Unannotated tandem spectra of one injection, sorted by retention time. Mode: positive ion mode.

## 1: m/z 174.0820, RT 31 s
mz,intensity
174.0812,100
127.0589,18
128.0710,12
87.0262,11
150.0196,10
146.9672,9
171.8241,7

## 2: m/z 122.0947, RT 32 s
mz,intensity
122.0959,100
107.0723,11
105.0693,8
80.9804,7
120.1533,5

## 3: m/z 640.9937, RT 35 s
mz,intensity
641.0032,100
602.0090,62
468.3720,48
136.0477,47
347.0823,42
161.9157,38
419.0555,38
375.0305,36
563.9840,34
231.0233,32
428.1105,31
561.8461,31
595.6442,31
286.1732,30
455.9773,26
547.3968,26
548.0964,26
636.0851,26

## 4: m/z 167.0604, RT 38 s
mz,intensity
84.9591,100
143.9953,82
126.9478,52
139.0023,51
150.0573,44
105.9733,38
162.0103,34
161.9929,32
124.0527,30
120.0802,27

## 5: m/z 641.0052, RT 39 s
mz,intensity
641.0093,100
444.4120,64
622.0246,52
355.8727,48
428.0365,48
456.9796,48
125.9883,45
617.9608,42
133.9730,41
232.0519,41
290.0048,41
404.9107,41
448.9420,41
571.9749,38
501.0368,36
189.0448,35
378.1804,35
557.4878,33

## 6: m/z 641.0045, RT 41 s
mz,intensity
641.0057,100
564.9046,29
316.9453,28
602.0204,27
224.9679,26
259.0414,26
429.9205,23
451.7767,23
493.8173,23
622.0012,23
597.9562,22
361.0378,21
605.0086,21
227.9274,21
254.9321,21
599.0293,21
582.3140,19
630.9659,19

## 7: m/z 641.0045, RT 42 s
mz,intensity
602.0272,100
480.5127,62
622.0229,59
641.0013,59
314.1080,48
254.9218,45
292.0037,44
370.0934,38
455.9771,38
206.9682,36
427.1519,36
522.3051,36
417.1678,35
331.0071,32
502.8865,32
566.9913,30
506.9366,29
565.7973,29

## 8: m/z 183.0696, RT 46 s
mz,intensity
159.9701,100
113.9637,39
131.9746,37
141.9595,33
97.9688,31
177.9723,15
149.9870,15
165.0564,13
140.0717,10
160.9729,8
152.0459,7
168.0397,6
148.9769,6
90.0494,6
128.9374,5
155.9745,5
132.9729,5
128.9613,5

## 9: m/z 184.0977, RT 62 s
mz,intensity
159.9693,100
177.9764,40
113.9664,38
141.9596,36
131.9726,32
97.9676,16
104.9773,12
143.9937,11
137.0369,10
138.1367,10
114.9758,9
115.9810,8
128.9422,7
117.9795,6
118.9413,6
149.9824,6
161.9702,6
84.9583,5

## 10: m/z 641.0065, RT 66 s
mz,intensity
602.0098,100
641.0111,88
582.0103,75
474.8052,52
517.9948,44
551.0415,43
576.8583,41
194.0823,40
289.9510,40
580.9252,40
290.9245,35
560.9066,35
600.1453,35
384.7969,31
538.0013,30
487.0061,29
409.9666,26
522.0038,25

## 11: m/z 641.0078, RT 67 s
mz,intensity
602.0212,100
562.0079,54
456.9451,50
435.9733,48
592.3912,41
616.7330,40
390.4269,35
336.9672,34
345.3365,34
551.0580,31
223.0421,30
460.9847,30
319.0899,29
434.9646,27
461.5256,27
491.9303,27
606.7208,27
230.0318,26

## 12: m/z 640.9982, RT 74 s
mz,intensity
641.0060,100
602.0111,74
331.0037,55
469.7672,48
600.1436,48
266.9938,47
399.0876,47
451.9731,47
611.5033,47
432.0462,45
438.9778,41
617.9364,41
324.9403,40
424.1911,38
560.7430,38
561.9995,38
634.3701,36
602.1829,33

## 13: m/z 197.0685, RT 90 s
mz,intensity
197.0673,100
140.0471,25
158.0569,11
162.0527,7
121.0779,7
173.0560,7
90.0639,5
172.9498,5
170.9385,4

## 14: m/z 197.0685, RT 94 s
mz,intensity
197.0682,100
140.0420,20
158.0661,8
107.0882,8
125.9616,8
136.9322,7
141.0498,6
182.0446,6
133.0768,5
137.0603,5

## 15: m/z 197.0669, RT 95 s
mz,intensity
197.0655,100
140.0459,28
174.9880,13
188.0503,10
173.0187,8
179.0389,8
145.0348,8
172.9823,7
179.0813,7
141.9460,7
150.0927,6

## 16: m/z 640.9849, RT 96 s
mz,intensity
521.2455,100
638.9843,95
467.8794,87
310.9243,81
528.0494,81
573.9561,81
602.0211,81
331.9464,78
603.0307,78
337.9749,73
394.9736,70
522.2814,68
553.8077,65
561.9108,65
457.9878,59
579.9931,59
525.8868,57
248.9729,54

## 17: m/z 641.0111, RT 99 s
mz,intensity
602.0344,100
602.0698,96
330.0983,78
617.9755,76
566.8207,69
353.0339,63
518.0076,59
627.2925,59
499.2025,46
196.0590,44
210.9208,44
260.0472,44
341.0385,44
582.0309,44
596.8627,44
539.9978,43
517.2797,41
592.8713,41

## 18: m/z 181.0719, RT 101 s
mz,intensity
181.0742,100
159.9695,34
113.9614,24
141.9594,17
139.9601,14
157.9728,12
119.0898,10
162.0924,10
97.9659,9
111.9750,9
119.0503,8
96.9855,8
163.0611,8
124.0493,8
134.0980,8
142.0605,7
115.9806,6
129.9839,5

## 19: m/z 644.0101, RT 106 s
mz,intensity
644.0132,100
641.0078,11
602.0278,8
641.5107,7
298.8496,4
492.4974,4
274.8478,3
354.0869,3
577.9543,3
601.8854,3
379.0441,3
333.0191,3
560.6401,3
569.8377,3
208.9633,3
536.8748,3
591.7375,3
352.9438,3

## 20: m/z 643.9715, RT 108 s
mz,intensity
641.0149,100
602.0193,49
603.0513,28
123.9920,27
603.0272,25
270.0124,23
308.9347,23
441.0814,21
498.9842,20
540.0113,20
637.9598,19
254.9265,18
366.0529,18
267.9384,17
291.8765,17
246.9900,16
489.6879,16
580.0804,16

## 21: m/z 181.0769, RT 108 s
mz,intensity
181.0734,100
113.9654,18
141.9583,17
177.9808,15
111.9691,13
159.9649,12
124.0476,11
166.0367,8
131.9735,8
97.9897,6
123.9691,6
132.0840,4
97.9677,4
179.1355,4

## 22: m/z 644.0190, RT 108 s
mz,intensity
644.0134,100
641.0099,21
602.0143,12
641.5064,4
582.0330,4
517.9922,4
619.9766,4
210.9876,3
360.8116,3
600.9312,3
185.9902,3
467.1736,3
237.0491,3
496.9804,3
640.9468,3
627.2470,3
499.0669,3
542.0009,3

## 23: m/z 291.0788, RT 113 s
mz,intensity
289.0882,100
159.0312,26
265.0942,22
195.0619,19
236.1060,18
84.9552,17
221.0699,16
237.0349,16
125.9396,14
163.0284,14
165.0658,14
247.0639,14
220.9327,13
266.0879,13
219.0612,13
256.1411,13
264.9150,13
111.8707,12

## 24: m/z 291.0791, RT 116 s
mz,intensity
291.0800,100
289.0886,47
223.1002,10
221.0718,9
181.0386,9
247.0776,9
151.0257,8
207.0540,7
159.0329,7
213.0678,7
116.0704,7
205.0128,7
230.0734,7
247.0596,6
115.0010,6
133.0139,6
239.0769,6
181.0866,6

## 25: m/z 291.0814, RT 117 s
mz,intensity
291.0849,100
289.0927,37
230.0599,9
228.1101,8
183.0791,8
226.8601,7
197.0577,7
279.0757,7
115.9631,7
239.0823,6
263.8737,6
235.0321,6
195.0647,6
289.1422,6
276.1194,5
286.8841,5
270.9143,5
116.0682,5

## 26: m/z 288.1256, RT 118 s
mz,intensity
288.1216,100
231.0781,24
102.9690,14
229.0534,14
126.0648,13
241.2531,13
81.0695,12
143.0748,12
286.1371,12
286.1062,10
149.1328,9
166.0943,9
215.1300,9
270.0866,8
246.9314,7
270.1373,7
267.0812,7

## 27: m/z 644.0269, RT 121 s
mz,intensity
641.0003,100
641.5055,33
552.9869,24
353.9543,20
349.1796,19
580.5792,19
602.0021,18
220.9692,17
476.9375,15
149.0988,14
528.2411,13
582.0055,13
575.9362,13
622.0317,13
640.9509,12
258.1885,12
339.2204,12
539.9225,12

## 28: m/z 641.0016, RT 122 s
mz,intensity
602.0032,100
582.0192,64
373.9741,62
641.0112,54
332.0101,44
540.0068,42
316.9491,41
555.5564,38
483.2938,37
248.8650,36
265.9327,36
572.4940,36
578.9609,36
603.0222,36
522.0723,35
225.9675,33
632.0789,33
229.9776,32

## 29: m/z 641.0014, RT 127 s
mz,intensity
640.9978,100
149.1300,22
422.2786,21
582.0239,18
612.2142,18
259.0994,17
414.9511,17
579.9367,17
617.9811,17
238.9742,16
353.1958,16
269.0418,15
455.9728,15
560.9401,15
582.2653,15
543.0093,14
360.8676,14
636.9559,14

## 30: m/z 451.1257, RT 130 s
mz,intensity
451.1211,100
331.1728,27
350.2463,11
285.1290,11
176.0692,8
312.0872,8
449.0985,8
215.0065,8
187.0016,7
254.0683,7
293.1056,7
324.9376,7
367.1328,7
236.0937,7
371.1562,7
408.0161,7
194.0968,6
167.0365,6

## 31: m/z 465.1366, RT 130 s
mz,intensity
465.1404,100
271.9749,11
305.1576,11
133.0684,9
163.1068,9
153.0677,8
445.1619,8
246.9254,7
420.1421,7
345.9082,7
359.1038,7
195.1217,6
365.0806,6
133.0865,6
429.2148,6
217.1265,6
346.0711,6
84.0808,5

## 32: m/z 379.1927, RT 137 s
mz,intensity
379.1924,100
377.1571,15
185.0530,11
357.2400,10
140.9954,9
142.0122,8
360.2267,8
375.8619,8
255.0128,8
264.0930,8
205.9137,8
361.1429,8
227.0611,8
229.0083,7
160.0097,7
345.0782,7
210.0981,7
310.2137,7

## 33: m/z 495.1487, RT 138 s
mz,intensity
495.1528,100
375.2029,15
335.1086,8
384.0362,6
425.2868,6
87.0452,6
203.0013,6
213.0892,6
237.0800,6
140.9624,6
420.1725,6
170.0083,5
202.0656,5
384.8597,5
480.2197,5
314.1039,5
493.1732,5
265.1956,5

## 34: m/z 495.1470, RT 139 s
mz,intensity
495.1486,100
375.1958,12
493.2272,4
407.4720,4
152.9321,4
283.1328,4
242.1507,4
256.0996,4
339.1941,4
413.1761,4
413.0779,4
304.0504,3
429.1210,3
462.2300,3
493.1915,3
470.3119,3
89.0589,3
142.9370,3

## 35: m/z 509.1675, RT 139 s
mz,intensity
509.1685,100
313.1295,8
315.8658,8
353.0319,7
265.0802,7
479.4604,7
429.1591,7
221.0117,7
486.2950,7
492.1546,7
368.1481,6
117.0696,6
331.2217,6
349.9989,6
354.0398,6
489.1934,6
357.1348,6
430.1837,6

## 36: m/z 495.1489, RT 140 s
mz,intensity
495.1484,100
375.2026,8
397.1921,5
428.0502,5
376.1941,5
261.1245,4
176.1195,4
183.0796,4
223.1414,4
480.5407,4
443.7717,3
219.0546,3
293.1423,3
418.4935,3
437.0930,3
492.1041,3
371.7172,3
335.1476,3

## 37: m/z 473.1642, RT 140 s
mz,intensity
393.2102,100
394.2103,22
429.0677,10
295.1593,8
273.0921,8
394.1758,8
267.0300,7
387.2402,7
102.0528,7
453.1054,7
255.0583,7
405.2717,7
140.0435,7
394.3477,7
395.2086,7
219.0909,6
471.1797,6
332.0390,6

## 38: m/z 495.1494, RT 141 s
mz,intensity
495.1490,100
183.0764,32
227.0188,5
335.0895,5
470.2636,5
231.1119,5
203.0208,4
249.2954,4
279.0884,4
492.1603,4
442.2739,4
251.8957,3
413.9171,3
478.2307,3
493.2851,3
175.0959,3
184.0804,3
230.9162,3

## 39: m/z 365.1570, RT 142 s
mz,intensity
365.1573,100
363.1637,17
354.0700,2
163.0269,2
330.7230,1
332.0645,1
225.1177,1
321.1268,1
358.0487,1
320.9622,1
164.0718,1
305.1639,1
330.9181,1
179.0126,1
245.0764,1
355.4167,1
330.0026,1
349.1681,1

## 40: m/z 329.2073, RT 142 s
mz,intensity
133.0858,100
327.2018,85
89.0591,81
177.1129,36
221.1387,10
134.0887,9
239.1471,6
283.1793,6
178.1150,5
90.0620,4
107.0689,4

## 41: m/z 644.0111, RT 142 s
mz,intensity
644.0110,100
602.0317,31
640.9952,12
385.1320,11
171.0741,11
550.5917,10
332.0388,10
379.9824,10
410.7960,10
112.0253,9
201.1675,9
421.1825,9
455.9851,9
641.4997,9
318.1725,9
511.2882,9
121.9989,8
83.0480,8

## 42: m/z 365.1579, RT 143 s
mz,intensity
363.1633,100
365.1587,31
305.1582,12

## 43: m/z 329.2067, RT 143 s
mz,intensity
133.0857,100
89.0593,98
327.2016,90
177.1117,36
134.0899,9
283.1747,8
90.0625,8
239.1473,6
221.1405,5
178.1156,4

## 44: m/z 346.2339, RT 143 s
mz,intensity
327.2015,100
89.0595,47
133.0858,45
328.2052,29
177.1127,17
329.2063,6
183.0781,5
344.2273,5
134.0887,4
283.1751,4

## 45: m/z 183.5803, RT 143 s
mz,intensity
161.0652,100
163.0290,30
126.0433,26
145.0195,25
148.0564,23
139.0509,23
181.0404,16
159.9681,14
152.0582,13
97.9676,12
177.9791,9
127.0465,8
113.9633,8
149.0578,5
160.9731,5
108.0331,5
118.9392,5
100.9930,5

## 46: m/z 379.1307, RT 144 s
mz,intensity
379.1323,100
377.1415,52
319.1393,12
277.0954,8
251.0810,6
189.0409,5
207.0535,5
163.0268,4
265.0929,4
321.1297,3
320.1356,3
228.2041,2
295.1100,2

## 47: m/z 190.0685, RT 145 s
mz,intensity
190.0682,100
161.0651,28
139.0533,9
148.0564,7
126.0412,5
146.0608,4
162.0699,4
168.0519,2
116.1214,2
120.0791,2
130.9577,2
142.0391,2
111.0354,1
123.0815,1
134.0346,1
147.9872,1
162.0079,1
169.0503,1

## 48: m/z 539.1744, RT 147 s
mz,intensity
539.1722,100
419.2139,17
374.3306,5
437.2391,5
515.6641,5
131.0038,5
211.2008,5
279.1133,5
252.3069,5
266.1446,4
454.0815,4
118.9997,4
448.2121,4
168.0752,4
231.1116,4
283.1078,4
420.1062,4
439.9356,4

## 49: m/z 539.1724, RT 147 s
mz,intensity
539.1732,100
419.2262,8
420.2243,7
287.1505,4
200.0998,4
432.0650,3
537.3542,3
237.0634,3
282.0543,3
450.1722,3
222.0896,3
537.2052,3
250.9578,3
361.2096,3
498.1718,3
147.0705,2
500.1184,2
521.1377,2

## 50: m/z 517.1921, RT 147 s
mz,intensity
437.2380,100
438.2430,21
439.2402,14
515.2514,12
346.0550,9
186.0680,9
352.9868,9
366.9834,9
453.0823,8
320.1711,8
439.2067,8
177.1372,7
214.0677,7
375.0873,7
279.0428,7
358.2157,7
497.0045,7
291.1075,7

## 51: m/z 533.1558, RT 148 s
mz,intensity
437.2355,100
533.1586,79
438.2420,45
453.2115,21
277.0924,15
439.2503,14
531.2250,13
138.0852,10
409.3450,10
84.0401,10
205.0453,10
164.0801,10
226.0726,10
437.1556,9
530.2386,9
119.0672,8
149.0688,8
265.0978,8

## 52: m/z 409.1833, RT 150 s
mz,intensity
409.1850,100
407.1868,30
145.0713,2
153.0480,2
156.9870,2
275.1226,2
315.1313,2
369.2283,2
407.3362,2
235.0987,1
397.1430,1
303.0895,1
365.0092,1
372.2079,1
171.9813,1
200.0632,1
98.9687,1
248.1527,1

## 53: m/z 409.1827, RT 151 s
mz,intensity
409.1835,100
407.1880,61
349.1843,4

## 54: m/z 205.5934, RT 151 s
mz,intensity
183.0789,100
161.0648,84
163.0287,28
139.0517,22
126.0449,17
148.0580,15
145.0165,13
189.0466,12
181.0374,9
162.0637,7
99.9685,5
162.1710,4

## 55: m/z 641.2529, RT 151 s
mz,intensity
371.2279,100
133.0858,20
89.0594,18
372.2307,17
177.1123,11
271.0330,10
156.0114,9

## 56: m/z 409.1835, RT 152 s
mz,intensity
407.1888,100
349.1838,13
409.1874,13

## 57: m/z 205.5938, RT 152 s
mz,intensity
183.0789,100
161.0652,90
163.0284,43
181.0387,30
189.0448,27
139.0509,18
145.0174,15
126.0438,13
174.0717,10
203.8067,8
152.0611,8
124.9293,8
148.0587,7
100.9913,7
133.9611,7
135.0529,7
165.0311,7
125.1507,6

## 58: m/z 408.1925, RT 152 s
mz,intensity
408.1928,100
349.1834,51
350.1866,10

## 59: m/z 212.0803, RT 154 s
mz,intensity
212.0826,100
183.0800,42
161.0660,15
174.0732,13
126.0427,11
139.0541,10
159.0458,6
195.1036,6
148.0598,6
168.0548,6
205.9227,5
135.0469,5
146.0412,5
182.9143,5
193.0753,5
114.9710,4
131.9249,4
183.1464,4

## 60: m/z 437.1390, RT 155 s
mz,intensity
437.1376,100
277.0888,7
435.1535,6
379.1255,6
265.1008,5
135.1138,5
393.1536,4
177.0410,4
195.0550,4
435.2280,4
207.0480,4
116.0090,4
163.0294,4
401.1173,3
209.0607,3
253.9947,3
283.1750,3
380.1303,3

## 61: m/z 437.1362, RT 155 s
mz,intensity
437.1376,100
435.2210,44
379.1270,9
321.2098,9
349.1833,8
310.0762,8
289.1051,8
339.1640,8
136.0428,7
409.1977,7
415.0481,7
305.1147,7
141.9563,7
405.2024,6
434.3094,6
213.0848,6
387.3173,6
247.0884,6

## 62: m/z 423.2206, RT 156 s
mz,intensity
421.1676,100
423.2213,24
363.1620,16

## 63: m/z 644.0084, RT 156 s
mz,intensity
644.0122,100
642.2391,34
641.2401,20
641.0060,19
602.0201,18
212.9147,18
481.2693,16
582.0139,12
621.8845,11
352.0108,11
518.0062,10
617.3879,10
361.1060,10
534.0756,10
405.2478,10
408.1372,10
474.1384,10
539.9988,10

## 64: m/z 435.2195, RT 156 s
mz,intensity
435.2208,100
349.1872,26
379.2003,24
119.0847,18
420.1937,16
218.0818,15
198.1108,14
280.1536,14
375.0993,14
341.6548,13
265.1161,12
228.0429,12
294.0600,12
331.1698,12
111.1166,11
407.1832,11
221.1369,11
295.9968,11

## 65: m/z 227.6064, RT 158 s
mz,intensity
205.0917,100
183.0779,35
207.0543,32
161.0639,29
163.0279,22
139.0522,12
189.0445,12
145.0203,8
126.0434,6
181.0374,6
148.0565,6
225.0667,5
206.0940,4
208.0552,4

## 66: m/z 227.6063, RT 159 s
mz,intensity
205.0914,100
161.0655,63
207.0537,37
183.0796,36
163.0282,24
189.0439,18
145.0164,13
181.0404,11
126.0429,9
139.0512,7
86.9183,6
207.0956,6
143.0061,5
148.0579,5
225.0685,5
186.9574,5
154.1417,4
211.0384,4

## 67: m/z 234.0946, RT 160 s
mz,intensity
234.0947,100
139.0513,21
205.0916,21
183.0794,14
161.0651,13
207.0553,6
168.0570,6
145.0174,6
212.0803,6
163.0242,5
174.0707,5
130.0481,4
225.0651,4
152.0602,4
160.0451,4
155.0466,3
181.0370,3
179.0037,3

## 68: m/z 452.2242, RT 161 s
mz,intensity
452.2189,100
393.2101,49
394.2140,7

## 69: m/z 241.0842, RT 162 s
mz,intensity
241.0835,100
168.0551,28
212.0774,19
203.0816,18
218.0815,16
169.0531,16
220.0675,9
161.0690,8
216.8645,8
126.0380,8
183.0677,8
204.0750,8
225.0705,7
195.1059,7
223.0962,7
146.0419,7
176.0412,7
151.0586,6

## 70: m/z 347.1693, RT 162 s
mz,intensity
347.1665,100
166.0898,15
345.1313,13
313.0670,12
200.0685,12
189.1585,11
248.0772,10
133.1017,9
235.0277,8
243.1144,8
236.9600,8
275.1336,8
300.1374,8
312.9642,8
260.9287,8
287.0972,8
140.1439,7
221.0986,7

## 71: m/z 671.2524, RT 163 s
mz,intensity
671.2512,100
571.3217,13
551.2956,11
133.0981,9
257.0624,8
668.2622,8
507.3011,8
570.3192,8
641.5217,8
613.1346,7
612.6219,7
227.1036,6
376.0877,6
412.0432,6
326.2082,6
283.0992,6
324.1936,5
496.0938,5

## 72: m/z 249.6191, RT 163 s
mz,intensity
227.1044,100
207.0550,82
205.0923,43
161.0652,35
189.0445,35
183.0777,33
233.0708,26
163.0286,23
145.0172,18
225.0656,15
139.0532,13
196.0854,12
181.0372,10
228.1068,9
218.0979,9
174.0759,8
227.0535,5
126.0440,5

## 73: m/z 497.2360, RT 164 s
mz,intensity
497.2366,100
495.2430,22
437.2396,3
268.0877,1
249.1174,1

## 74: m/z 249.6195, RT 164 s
mz,intensity
227.1059,100
207.0539,47
161.0649,42
205.0906,39
183.0786,33
189.0434,28
163.0275,28
233.0684,23
145.0187,18
225.0630,17
181.0383,13
89.0594,8
218.1005,8
174.0736,8
152.0591,7
148.0559,7
139.0536,6
161.0150,5

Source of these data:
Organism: Homo sapiens
Acquired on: maXis impact HD
Study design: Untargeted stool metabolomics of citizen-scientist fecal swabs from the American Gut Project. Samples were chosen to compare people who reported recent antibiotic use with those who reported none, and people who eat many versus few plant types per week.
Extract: 90% ethanol-water
Material: stool (fecal swab)
Method: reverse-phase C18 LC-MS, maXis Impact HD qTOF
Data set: American Gut Phase 1 - Metabolomics
